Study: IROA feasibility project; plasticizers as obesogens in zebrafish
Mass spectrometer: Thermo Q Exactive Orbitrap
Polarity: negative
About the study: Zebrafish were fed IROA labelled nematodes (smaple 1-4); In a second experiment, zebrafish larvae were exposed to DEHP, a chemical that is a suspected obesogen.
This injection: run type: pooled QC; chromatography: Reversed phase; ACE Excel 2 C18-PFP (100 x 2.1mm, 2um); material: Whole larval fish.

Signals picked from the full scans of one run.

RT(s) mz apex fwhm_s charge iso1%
514 164.047 1.8e4 16 - -
514 112.955 1.5e4 3 - -
515 121.041 1.7e4 16 - -
515 121.052 1.6e4 24 - -
515 139.051 1.5e4 15 - -
515 88.003 1.1e5 5 1 2
515 240.928 1.7e4 41 - -
516 92.025 6.4e4 5 1 5
516 156.975 4.5e4 26 - -
516 218.946 2.4e4 19 - -
516 175.097 4.8e4 11 - -
516 232.915 3.4e4 139 - -
516 113.016 1.5e4 25 - -
517 84.990 3.0e4 73 - -
517 372.902 2.4e4 84 - -
517 112.979 1.8e4 7 - -
518 107.044 1.7e4 26 - -
518 78.958 1.8e4 4 - -
518 219.893 2.1e4 95 - -
519 226.928 2.5e4 70 - -
519 361.224 6.7e4 2 1 23
519 207.012 1.7e4 2 - -
520 93.007 3.5e4 6 - -
520 78.958 1.7e4 5 - -
520 115.015 1.7e4 82 - -
521 90.998 2.3e4 9 - -
522 304.914 7.6e4 114 - -
522 82.971 1.5e4 19 - -
523 112.989 5.8e4 12 - -
523 429.210 2.0e4 3 - -
524 187.097 2.7e4 6 - -
524 145.087 1.7e4 7 - -
524 217.108 3.5e4 3 1 8
524 259.876 1.5e4 2 - -
524 261.135 2.3e4 2 - -
525 103.014 2.5e4 68 - -
525 239.054 2.4e4 7 - -
525 88.003 9.0e4 2 - -
525 95.025 2.1e4 30 - -
525 78.958 1.7e4 4 - -
526 127.077 2.3e4 7 - -
526 481.265 2.1e4 2 - -
526 92.025 6.6e4 9 1 5
526 228.994 3.3e4 25 - -
526 75.008 1.6e4 50 - -
527 157.087 3.1e4 15 - -
528 343.089 2.5e4 2 1 20
528 279.135 8.3e4 2 1 14
528 307.112 3.2e4 2 - -
529 93.007 3.5e4 8 - -
530 481.265 1.8e4 2 1 26
530 305.161 1.9e4 2 - -
531 88.003 8.7e4 11 - -
531 178.949 6.8e4 141 - -
531 226.966 2.1e4 139 - -
532 112.979 2.0e4 3 - -
532 175.959 1.0e5 141 - -
532 78.958 1.8e4 6 - -
533 201.114 3.4e4 3 1 18
533 92.928 1.6e4 25 - -
533 259.119 1.8e4 3 - -
534 261.135 9.9e4 2 1 13
534 112.989 5.5e4 3 - -
535 166.924 6.0e4 140 - -
535 78.958 1.8e4 9 - -
536 130.984 1.7e4 139 - -
536 361.224 6.6e4 3 1 19
536 160.976 2.0e4 85 - -
537 102.949 1.9e4 140 - -
538 90.998 2.4e4 18 - -
538 231.931 2.3e4 141 - -
538 164.957 7.2e4 140 - -
538 112.979 1.8e4 3 - -
539 176.952 2.3e4 140 - -
539 259.119 1.6e4 3 - -
540 243.946 1.9e4 133 - -
540 94.980 1.8e4 39 - -
541 231.124 3.0e4 2 1 7
541 185.082 1.7e4 5 - -
541 130.965 1.8e4 129 - -
541 198.894 1.6e4 9 - -
541 241.038 4.1e4 2 1 16
541 223.028 3.1e4 2 - -
541 90.998 2.5e4 5 - -
542 287.045 1.6e4 2 - -
542 429.210 1.9e4 5 - -
543 151.040 2.8e4 11 - -
543 300.901 2.0e4 139 - -
543 82.971 1.6e4 14 - -
546 92.007 8.1e4 20 - -
548 149.024 4.1e4 17 - -
548 112.989 5.7e4 2 - -
549 88.003 5.8e4 23 - -
549 234.096 2.2e4 2 1 23
549 78.958 1.9e4 16 - -
550 242.114 2.6e4 2 - -
550 90.998 2.5e4 24 - -
550 112.979 1.9e4 3 - -
551 93.007 3.8e4 44 - -
551 251.130 2.3e4 2 - -
552 83.036 1.8e4 46 - -
552 250.125 1.6e4 2 - -
552 82.971 1.5e4 3 - -
553 112.989 5.7e4 13 - -
553 84.008 1.7e4 27 - -
553 159.979 1.6e4 130 - -
553 252.137 2.3e4 2 - -
554 243.124 6.2e4 2 1 14
554 253.145 2.9e4 3 1 22
554 94.980 1.7e4 6 - -
554 271.050 4.2e4 2 1 12
554 277.066 3.6e4 3 1 9
556 82.971 1.6e4 38 - -
556 163.116 6.3e4 2 1 4
556 92.025 6.9e4 35 - -
558 89.024 2.6e4 103 - -
558 112.979 2.1e4 3 - -
558 145.087 7.2e4 9 - -
558 378.919 5.4e4 139 - -
558 229.108 1.7e4 2 - -
562 223.028 2.4e4 2 - -
562 78.958 1.8e4 2 - -
562 310.930 8.7e4 139 - -
562 241.038 2.7e4 2 - -
562 154.015 1.6e4 3 - -
562 199.097 5.2e4 4 1 11
563 92.025 6.3e4 2 - -
563 243.124 3.0e4 3 1 16
563 176.960 4.0e4 140 - -
563 98.024 2.3e4 80 - -
564 92.007 8.2e4 4 - -
565 78.958 1.7e4 9 - -
566 92.025 6.7e4 14 - -
566 180.900 2.0e4 140 - -
567 83.036 2.1e4 94 - -
567 172.025 1.5e4 2 - -
568 440.888 2.0e4 85 - -
569 214.144 3.5e4 2 1 7
569 343.213 7.6e4 5 1 21
569 169.087 2.9e4 6 - -
569 255.085 1.5e4 6 - -
570 92.007 8.0e4 6 - -
570 112.989 5.8e4 10 - -
570 129.019 1.7e4 2 - -
570 227.093 8.9e4 3 1 13
571 83.024 1.3e5 19 - -
572 112.998 6.9e4 3 - -
572 78.958 1.6e4 4 - -
573 189.017 3.5e4 3 - -
574 121.030 6.9e4 8 1 7
575 446.906 2.7e4 138 - -
575 92.007 8.3e4 5 - -
575 243.124 3.4e4 3 1 14
577 121.944 1.5e4 69 - -
577 258.916 2.0e4 140 - -
577 78.958 1.6e4 5 - -
579 343.213 3.3e4 3 1 24
579 92.025 6.1e4 3 - -
580 189.113 4.0e4 15 - -
580 90.998 2.5e4 12 - -
581 93.007 3.6e4 6 - -
582 199.097 2.2e4 3 1 9
582 235.117 3.2e4 2 - -
582 159.103 1.0e5 3 1 10
582 237.113 9.0e4 3 1 14
582 112.998 8.1e4 31 - -
582 166.126 1.6e4 2 - -
582 85.004 1.4e5 4 - -
582 227.090 1.7e4 4 - -
583 171.103 6.9e4 16 1 14
583 145.052 5.4e4 3 1 5
583 78.958 1.7e4 6 - -
583 93.007 3.6e4 5 - -
583 112.989 5.8e4 5 - -
584 193.090 3.2e4 4 - -
584 153.075 8.4e4 2 - -
584 97.040 1.7e4 47 - -
585 92.928 1.8e4 65 - -
585 144.045 1.5e4 2 - -
586 113.018 1.7e4 96 - -
587 309.100 2.5e4 2 1 20
588 112.989 5.3e4 2 - -
588 129.976 9.5e4 84 - -
589 78.958 1.7e4 9 - -
589 83.024 1.1e5 64 - -
589 213.113 1.7e4 3 - -
590 90.998 2.5e4 15 - -
590 127.077 2.1e4 7 - -
591 197.963 4.9e4 84 - -
591 514.895 2.1e4 125 - -
592 92.007 8.6e4 20 - -
592 119.947 4.3e4 84 - -
592 223.095 3.9e4 2 1 13
592 87.008 2.8e4 63 - -
594 187.134 3.2e4 3 1 24
594 146.966 4.2e4 69 - -
595 112.979 2.3e4 11 - -
595 228.994 3.3e4 29 - -
595 92.025 6.6e4 18 - -
596 91.030 1.6e4 30 - -
596 92.007 8.9e4 3 - -
597 343.213 4.2e4 3 1 21
597 253.108 2.1e4 4 - -
597 271.008 4.7e4 3 1 12
597 185.056 1.9e4 3 - -
597 267.053 1.7e4 4 - -
597 91.026 1.6e4 123 - -
597 277.024 1.3e5 4 1 13
597 199.008 1.0e5 4 1 9
597 97.059 6.3e4 3 1 3
597 247.064 2.8e4 4 - -
597 338.995 1.7e4 2 - -
598 304.082 1.2e5 3 - -
598 139.037 1.5e4 3 - -
598 208.031 4.1e4 4 - -
598 225.020 2.3e4 4 - -
598 241.107 5.0e4 3 1 14
598 128.959 2.2e4 141 - -
598 213.056 1.8e4 3 - -
599 88.988 7.2e4 3 - -
599 150.002 2.6e4 7 - -
599 137.024 9.4e4 9 1 7
600 141.054 1.9e4 3 - -
600 78.958 1.7e4 7 - -
601 155.071 2.3e4 4 - -
602 92.007 8.3e4 5 - -
602 173.118 4.7e4 3 - -
602 228.160 4.3e4 2 1 17
603 171.103 8.2e4 3 1 12
603 92.025 7.0e4 8 - -
603 211.098 2.7e4 3 - -
604 186.041 7.4e4 3 1 8
604 260.113 7.6e4 3 1 15
604 328.101 2.1e4 2 1 23
604 347.243 8.2e4 2 1 22
605 103.014 1.5e4 51 - -
605 113.016 1.7e4 94 - -
606 403.171 1.8e4 3 1 13
606 92.007 8.3e4 10 - -
606 93.007 3.9e4 19 - -
607 368.888 1.7e4 121 - -
608 85.004 1.4e5 5 - -
608 93.008 3.6e4 2 - -
608 223.097 1.7e4 3 - -
608 328.101 2.1e4 2 - -
609 143.035 7.9e4 2 1 4
609 186.041 6.5e4 2 1 9
609 260.113 5.1e4 2 1 11
609 94.980 1.9e4 62 - -
609 112.989 5.7e4 7 - -
609 251.096 3.4e4 3 - -
610 104.954 7.5e4 140 - -
610 93.007 3.6e4 3 - -
610 112.979 1.8e4 3 - -
610 92.928 1.7e4 22 - -
612 88.988 5.3e4 11 - -
612 78.958 1.6e4 1 - -
613 533.130 2.4e4 2 1 30
613 85.004 1.4e5 8 - -
613 93.008 3.7e4 7 - -
614 90.979 1.6e4 65 - -
615 347.243 6.9e4 2 1 23
615 239.093 2.7e4 6 - -
615 181.087 2.5e4 5 - -
616 155.071 3.3e4 5 - -
616 159.102 1.9e4 7 - -
617 213.113 3.1e4 2 - -
617 112.979 1.9e4 4 - -
618 332.001 2.0e4 8 - -
618 78.958 1.6e4 5 - -
618 264.012 7.5e4 7 - -
618 281.002 3.4e4 8 - -
618 180.030 2.7e4 8 - -
619 181.001 1.7e4 7 - -
620 85.004 1.3e5 1 - -
620 112.989 5.9e4 4 - -
620 294.843 2.7e4 2 - -
620 93.008 3.9e4 5 - -
621 225.113 2.4e4 3 1 11
622 85.004 1.4e5 2 - -
623 92.007 8.5e4 16 - -
624 449.277 6.6e4 2 1 26
624 439.247 2.1e4 2 1 33
625 138.019 1.3e5 15 1 8
625 119.010 1.7e4 7 - -
625 82.971 1.7e4 40 - -
625 211.098 6.3e4 3 1 12
626 92.928 1.7e4 3 - -
626 78.958 1.5e4 6 - -
627 237.111 2.4e4 2 - -
628 85.004 1.3e5 6 - -
629 112.989 6.0e4 18 - -
629 439.246 5.4e4 2 1 23
629 287.151 1.5e4 2 - -
630 171.103 4.8e4 3 - -
631 112.979 2.2e4 3 - -
631 78.958 1.6e4 5 - -
631 85.004 1.3e5 2 - -
631 93.008 3.8e4 24 - -
632 329.233 2.9e4 3 - -
633 180.079 1.8e4 3 - -
633 173.118 5.4e4 2 1 9
633 153.007 2.4e4 8 - -
633 94.980 1.9e4 23 - -
634 236.017 2.2e4 6 - -
635 310.164 2.4e4 2 1 23
635 85.004 1.4e5 4 - -
635 91.030 1.8e4 29 - -
636 439.246 4.8e4 3 1 24
636 78.958 1.6e4 3 - -
637 92.007 8.4e4 17 - -
637 210.040 7.4e4 4 1 10
639 169.087 6.7e4 3 1 12
639 267.087 2.4e4 3 1 21
639 298.138 3.0e4 2 - -
639 146.923 1.5e4 81 - -
640 197.963 5.0e4 53 - -
641 452.921 2.9e4 54 - -
641 384.936 3.8e4 53 - -
642 112.955 1.9e4 136 - -
642 100.961 1.6e4 55 - -
642 141.092 2.2e4 3 1 9
643 329.233 1.5e4 3 1 16
644 361.134 2.8e4 2 1 17
644 306.919 3.5e4 53 - -
645 227.129 3.3e4 2 - -
645 78.958 1.5e4 2 - -
645 170.944 3.2e4 54 - -
646 92.025 8.8e4 55 - -
646 225.150 6.8e4 3 1 17
646 121.944 1.8e4 32 - -
646 520.909 1.8e4 48 - -
646 374.906 1.6e4 54 - -
647 316.947 8.0e4 54 - -
647 91.029 1.8e4 17 - -
647 112.952 1.6e4 140 - -
647 85.004 1.4e5 5 1 2
647 223.098 1.8e4 3 - -
647 90.998 2.8e4 51 - -
649 129.976 1.1e5 53 - -
649 92.928 1.9e4 25 - -
649 238.931 4.3e4 53 - -
651 146.966 6.1e4 34 - -
651 119.947 4.6e4 52 - -
651 169.087 3.9e4 2 1 13
651 489.105 2.1e4 2 1 29
651 78.958 1.5e4 4 - -
651 135.971 4.1e4 54 - -
651 112.989 6.0e4 3 - -
652 336.153 1.9e4 1 - -
652 118.041 1.6e4 25 - -
652 314.183 4.6e4 2 - -
652 316.120 2.9e4 2 - -
652 92.007 9.8e4 8 - -
652 356.086 3.8e4 4 - -
652 274.147 2.0e4 1 - -
652 164.084 1.9e4 3 - -
652 367.117 5.6e4 4 - -
652 94.980 2.4e4 12 - -
653 155.866 9.4e4 2 - -
653 545.240 8.9e4 2 - -
653 326.127 9.0e4 3 1 17
653 804.383 6.1e4 2 1 44
653 361.101 5.3e4 3 - -
653 619.243 4.7e4 3 - -
653 350.099 4.5e4 2 - -
653 314.101 3.5e4 1 - -
653 541.226 3.5e4 2 - -
653 328.116 1.3e5 2 1 11
653 98.995 6.7e4 2 - -
653 130.087 2.9e4 2 - -
653 730.384 7.0e4 1 1 21
653 268.114 5.3e4 2 - -
653 376.070 3.5e4 3 - -
653 546.240 1.9e4 2 - -
653 613.224 3.5e4 3 - -
653 82.971 1.8e4 2 - -
654 156.269 1.3e5 2 - -
654 155.861 1.3e5 1 - -
654 215.010 5.5e4 440 - -
654 230.505 4.8e4 1 - -
654 229.773 4.7e4 3 - -
654 989.532 3.9e4 1 - -
654 350.068 2.9e4 2 - -
654 798.369 2.3e4 3 - -
654 428.086 8.1e4 4 - -
654 93.007 5.7e4 8 - -
654 274.146 2.2e4 2 - -
654 431.229 2.1e4 1 - -
654 434.101 6.8e4 2 1 18
654 496.072 2.4e4 1 - -
654 336.153 2.5e4 2 - -
654 489.106 2.0e4 2 - -
655 141.050 3.4e4 20 - -
655 502.091 2.1e4 3 - -
655 187.134 2.4e4 3 - -
655 92.928 1.7e4 3 - -
655 113.035 1.6e4 70 - -
656 196.025 8.6e4 14 1 15
656 166.924 3.8e4 66 - -
